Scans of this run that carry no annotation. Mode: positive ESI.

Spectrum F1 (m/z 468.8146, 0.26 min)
292.978 5, 292.785 5, 234.982 6, 226.045 5, 191.077 7, 191.040 11, 181.008 7, 178.064 5, 177.061 75, 177.025 88, 176.066 20, 176.029 9, 174.998 5, 174.014 6, 169.985 40, 164.029 6, 144.987 4, 138.906 5, 135.003 5, 120.003 31, 82.945 32, 80.948 100

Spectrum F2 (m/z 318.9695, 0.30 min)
204.056 5, 203.052 100, 194.022 2, 191.040 9, 140.904 6, 138.906 15, 135.003 23, 132.987 2, 82.945 25, 80.948 72

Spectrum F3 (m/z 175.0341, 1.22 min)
175.034 27, 158.961 7, 158.003 38, 153.956 6, 151.937 8, 148.018 7, 146.961 30, 146.060 7, 135.945 23, 129.091 13, 128.951 62, 125.961 6, 125.002 100, 114.972 6, 107.951 7, 106.992 55, 104.010 4, 97.008 22, 88.969 6, 78.998 8, 72.081 10, 55.935 19

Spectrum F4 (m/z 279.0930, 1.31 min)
279.093 100, 220.060 3, 219.057 26, 170.884 2, 164.920 9, 149.023 9, 120.081 6, 119.843 2, 90.977 3, 82.945 4, 80.948 10, 68.930 2, 60.074 2

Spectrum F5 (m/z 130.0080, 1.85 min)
125.961 23, 122.019 8, 120.024 31, 113.964 72, 107.951 34, 107.001 5, 97.008 100, 96.010 11, 90.948 15, 89.940 13, 88.953 17, 88.076 8, 88.005 13, 87.005 69, 86.097 7, 84.081 17, 84.045 32, 78.998 27, 74.024 7, 72.938 26, 71.930 11, 70.942 6

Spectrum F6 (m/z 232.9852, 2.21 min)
232.985 89, 164.920 20, 154.032 20, 153.028 100, 125.936 11, 88.022 7, 74.087 4, 67.057 4, 55.077 4, 53.972 4, 52.899 5

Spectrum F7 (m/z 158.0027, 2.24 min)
153.956 10, 146.961 17, 141.959 4, 135.945 25, 131.974 20, 128.951 53, 125.961 6, 125.003 100, 114.972 4, 113.964 53, 111.969 5, 107.951 9, 106.992 85, 97.008 47, 90.977 7, 90.948 13, 88.969 10, 78.998 17, 73.946 4, 72.938 13, 72.081 7, 55.935 29

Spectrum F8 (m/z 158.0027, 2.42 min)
158.003 4, 153.956 7, 146.961 18, 135.945 21, 131.974 19, 128.951 49, 125.961 7, 125.003 100, 113.964 48, 111.969 4, 107.951 10, 106.992 76, 98.097 5, 97.008 53, 90.977 22, 90.948 14, 88.969 8, 78.998 13, 72.938 13, 72.081 6, 70.066 3, 55.935 26

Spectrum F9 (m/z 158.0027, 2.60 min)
153.956 4, 146.961 15, 141.958 4, 135.945 18, 131.974 17, 128.951 43, 125.961 7, 125.003 100, 113.964 47, 111.969 5, 107.951 8, 106.992 82, 98.097 4, 97.008 47, 90.977 20, 90.948 12, 88.969 7, 78.998 13, 72.938 12, 72.081 10, 70.066 3, 55.935 30

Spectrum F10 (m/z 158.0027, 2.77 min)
153.956 7, 149.985 3, 146.961 12, 141.959 4, 135.945 17, 131.974 19, 128.951 38, 125.961 7, 125.003 100, 113.964 44, 107.951 8, 106.992 76, 98.097 8, 97.008 52, 90.977 27, 90.948 9, 88.969 6, 78.998 14, 72.938 7, 72.081 12, 70.066 3, 55.935 29

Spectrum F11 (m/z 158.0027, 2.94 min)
158.003 4, 153.956 7, 146.961 14, 135.945 17, 131.974 15, 128.951 34, 125.961 6, 125.003 100, 113.964 37, 111.969 4, 107.951 6, 106.992 89, 98.097 9, 97.008 44, 90.977 24, 90.948 9, 88.969 5, 78.998 13, 72.938 10, 72.081 13, 70.066 4, 55.935 24

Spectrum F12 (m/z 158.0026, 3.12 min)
158.002 4, 153.956 5, 146.961 17, 135.945 15, 131.974 17, 128.951 42, 125.961 5, 125.003 100, 113.964 41, 111.969 4, 107.951 7, 106.992 86, 98.097 12, 97.008 47, 90.977 23, 90.948 13, 88.969 8, 78.998 18, 72.938 11, 72.081 21, 70.066 6, 55.935 26

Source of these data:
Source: Homo sapiens
Instrument: Q Exactive
Material: blood plasma
Project: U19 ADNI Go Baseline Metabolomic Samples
